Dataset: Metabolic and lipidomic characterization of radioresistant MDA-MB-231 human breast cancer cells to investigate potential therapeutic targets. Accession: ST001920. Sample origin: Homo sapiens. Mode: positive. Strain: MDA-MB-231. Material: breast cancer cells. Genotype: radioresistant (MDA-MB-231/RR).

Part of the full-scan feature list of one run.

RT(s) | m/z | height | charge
33 | 732.1 | 3.0e4 | -
33 | 611.9 | 2.7e4 | -
33 | 664.4 | 2.6e4 | -
33 | 986.4 | 2.2e4 | -
33 | 676.3 | 2.1e4 | -
33 | 763.0 | 2.1e4 | -
33 | 631.0 | 2.1e4 | -
33 | 613.8 | 2.1e4 | -
33 | 626.7 | 2.6e4 | -
33 | 799.2 | 2.5e4 | -
33 | 630.8 | 2.4e4 | -
33 | 774.4 | 1.9e4 | -
34 | 1014.5 | 3.6e4 | -
34 | 805.1 | 3.1e4 | -
34 | 647.5 | 2.2e4 | -
34 | 845.0 | 2.7e4 | -
34 | 791.1 | 2.1e4 | -
34 | 773.9 | 2.1e4 | -
34 | 833.4 | 3.3e4 | -
34 | 703.4 | 2.8e4 | -
34 | 563.0 | 2.7e4 | 1
34 | 785.6 | 2.6e4 | -
34 | 706.5 | 2.6e4 | -
34 | 625.2 | 2.5e4 | -
34 | 805.7 | 2.3e4 | 1
34 | 1036.3 | 2.2e4 | -
34 | 752.5 | 2.0e4 | -
34 | 799.5 | 2.7e4 | -
34 | 841.1 | 2.1e4 | -
34 | 641.3 | 1.9e4 | -
34 | 592.6 | 3.0e4 | -
34 | 806.5 | 2.5e4 | -
34 | 808.3 | 2.4e4 | -
34 | 614.2 | 2.2e4 | -
34 | 837.5 | 2.0e4 | -
34 | 780.7 | 2.0e4 | -
34 | 643.2 | 1.9e4 | -
34 | 815.4 | 3.1e4 | -
34 | 624.9 | 2.7e4 | -
34 | 616.8 | 2.3e4 | -
34 | 834.5 | 2.2e4 | 1
34 | 902.5 | 2.2e4 | -
34 | 825.9 | 2.2e4 | -
34 | 625.8 | 1.9e4 | -
34 | 839.0 | 1.9e4 | -
34 | 812.2 | 1.9e4 | -
34 | 758.0 | 2.9e4 | -
34 | 532.2 | 2.8e4 | -
34 | 612.9 | 2.3e4 | -
34 | 821.6 | 2.2e4 | -
34 | 1041.8 | 2.1e4 | -
34 | 663.5 | 2.1e4 | -
34 | 598.9 | 2.1e4 | -
34 | 590.5 | 2.0e4 | -
34 | 1042.0 | 1.9e4 | -
35 | 775.1 | 2.9e4 | -
35 | 814.9 | 2.8e4 | -
35 | 762.4 | 2.7e4 | -
35 | 808.6 | 2.7e4 | -
35 | 772.7 | 2.6e4 | -
35 | 577.3 | 2.2e4 | -
35 | 1072.0 | 2.0e4 | -
35 | 622.5 | 2.0e4 | -
35 | 577.7 | 2.2e4 | -
35 | 831.1 | 2.2e4 | -
35 | 1169.6 | 2.0e4 | -
35 | 578.8 | 3.5e4 | 1
35 | 1033.2 | 2.7e4 | -
35 | 632.7 | 2.5e4 | -
35 | 616.9 | 1.9e4 | -
35 | 592.8 | 3.2e4 | -
35 | 792.4 | 2.4e4 | -
35 | 780.3 | 2.2e4 | -
35 | 812.5 | 2.1e4 | -
35 | 838.4 | 2.1e4 | 1
35 | 823.3 | 2.6e4 | -
35 | 685.1 | 2.3e4 | -
35 | 810.7 | 2.2e4 | -
35 | 706.5 | 2.1e4 | -
35 | 910.5 | 2.0e4 | -
35 | 1168.5 | 2.0e4 | -
35 | 759.9 | 3.1e4 | -
35 | 720.0 | 2.4e4 | -
35 | 985.2 | 2.1e4 | -
35 | 816.9 | 3.2e4 | -
35 | 838.6 | 2.3e4 | 1
35 | 579.5 | 2.2e4 | -
35 | 646.9 | 1.9e4 | -
35 | 795.7 | 2.3e4 | -
35 | 811.4 | 2.3e4 | 1
35 | 848.7 | 2.2e4 | -
35 | 772.5 | 2.2e4 | -
35 | 623.9 | 2.2e4 | -
35 | 718.4 | 2.1e4 | -
35 | 762.9 | 2.0e4 | -
35 | 577.4 | 1.9e4 | -
36 | 840.6 | 2.6e4 | 1
36 | 832.2 | 2.5e4 | -
36 | 826.2 | 2.4e4 | -
36 | 733.1 | 2.2e4 | -
36 | 643.0 | 2.1e4 | -
36 | 1028.8 | 2.0e4 | 1
36 | 613.0 | 2.7e4 | -
36 | 622.8 | 2.0e4 | -
36 | 839.7 | 1.9e4 | -
36 | 733.5 | 3.4e4 | -
36 | 784.6 | 3.3e4 | -
36 | 782.4 | 2.8e4 | -
36 | 985.3 | 2.6e4 | 1
36 | 718.4 | 2.3e4 | -
36 | 1042.5 | 2.1e4 | -
36 | 702.8 | 2.1e4 | -
36 | 590.6 | 2.0e4 | -
36 | 1038.3 | 2.0e4 | -
36 | 773.5 | 1.9e4 | -
36 | 820.1 | 3.1e4 | -
36 | 805.2 | 3.1e4 | -
36 | 822.6 | 2.8e4 | -
36 | 687.1 | 1.9e4 | -
36 | 810.6 | 3.2e4 | -
36 | 734.5 | 3.0e4 | -
36 | 703.1 | 2.1e4 | -
36 | 607.6 | 2.1e4 | -
36 | 1038.0 | 2.4e4 | -
36 | 762.5 | 2.2e4 | -
36 | 617.8 | 2.2e4 | -
36 | 1070.0 | 2.0e4 | -
36 | 646.6 | 1.9e4 | -
36 | 626.8 | 2.4e4 | -
36 | 625.0 | 2.7e4 | -
36 | 616.1 | 2.0e4 | -
36 | 759.3 | 2.6e4 | -
36 | 794.5 | 2.5e4 | -
36 | 894.8 | 2.2e4 | -
36 | 1085.9 | 2.0e4 | -
37 | 587.1 | 2.5e4 | -
37 | 766.4 | 2.3e4 | -
37 | 721.4 | 2.2e4 | -
37 | 770.5 | 2.0e4 | -
37 | 688.0 | 1.9e4 | -
37 | 816.3 | 1.9e4 | -
37 | 592.9 | 3.4e4 | -
37 | 837.6 | 3.0e4 | -
37 | 817.4 | 2.9e4 | -
37 | 748.5 | 2.2e4 | -
37 | 532.1 | 2.9e4 | -
37 | 703.5 | 2.7e4 | -
37 | 576.9 | 2.2e4 | -
37 | 707.8 | 1.9e4 | -
37 | 704.0 | 1.9e4 | -
37 | 798.5 | 2.6e4 | -
37 | 775.1 | 2.3e4 | -
37 | 628.5 | 2.1e4 | -
37 | 828.0 | 2.0e4 | -
37 | 1036.2 | 3.3e4 | -
37 | 762.5 | 2.9e4 | -
37 | 615.7 | 2.1e4 | -
37 | 748.5 | 2.1e4 | -
37 | 643.3 | 2.0e4 | -
37 | 824.5 | 3.1e4 | -
37 | 774.6 | 3.0e4 | -
37 | 833.3 | 2.6e4 | -
37 | 794.5 | 2.5e4 | -
37 | 744.4 | 2.2e4 | -
37 | 1168.2 | 2.2e4 | -
37 | 407.3 | 2.1e4 | -
37 | 799.8 | 3.3e4 | -
37 | 611.2 | 3.3e4 | -
37 | 784.8 | 3.1e4 | -
37 | 816.1 | 2.7e4 | -
37 | 615.0 | 2.5e4 | -
37 | 796.3 | 2.5e4 | -
37 | 631.9 | 2.2e4 | -
37 | 759.7 | 2.6e4 | -
37 | 812.0 | 2.5e4 | -
37 | 627.2 | 2.3e4 | -
37 | 580.6 | 2.2e4 | -
37 | 686.0 | 1.9e4 | -
38 | 595.4 | 2.8e4 | -
38 | 612.5 | 2.6e4 | -
38 | 719.6 | 2.4e4 | -
38 | 718.7 | 2.2e4 | -
38 | 628.9 | 2.0e4 | -
38 | 789.4 | 3.1e4 | -
38 | 796.4 | 2.7e4 | -
38 | 810.7 | 2.5e4 | -
38 | 576.1 | 2.0e4 | -
38 | 586.5 | 2.0e4 | -
38 | 1168.3 | 2.4e4 | 1
38 | 532.1 | 3.2e4 | -
38 | 600.7 | 2.3e4 | -
38 | 579.3 | 2.0e4 | -
38 | 832.0 | 2.6e4 | -
38 | 776.3 | 2.2e4 | -
38 | 687.1 | 2.1e4 | -
38 | 1056.1 | 2.0e4 | -
38 | 1053.6 | 1.9e4 | -
38 | 508.8 | 1.9e4 | -
38 | 594.2 | 3.2e4 | -
38 | 816.4 | 3.1e4 | -
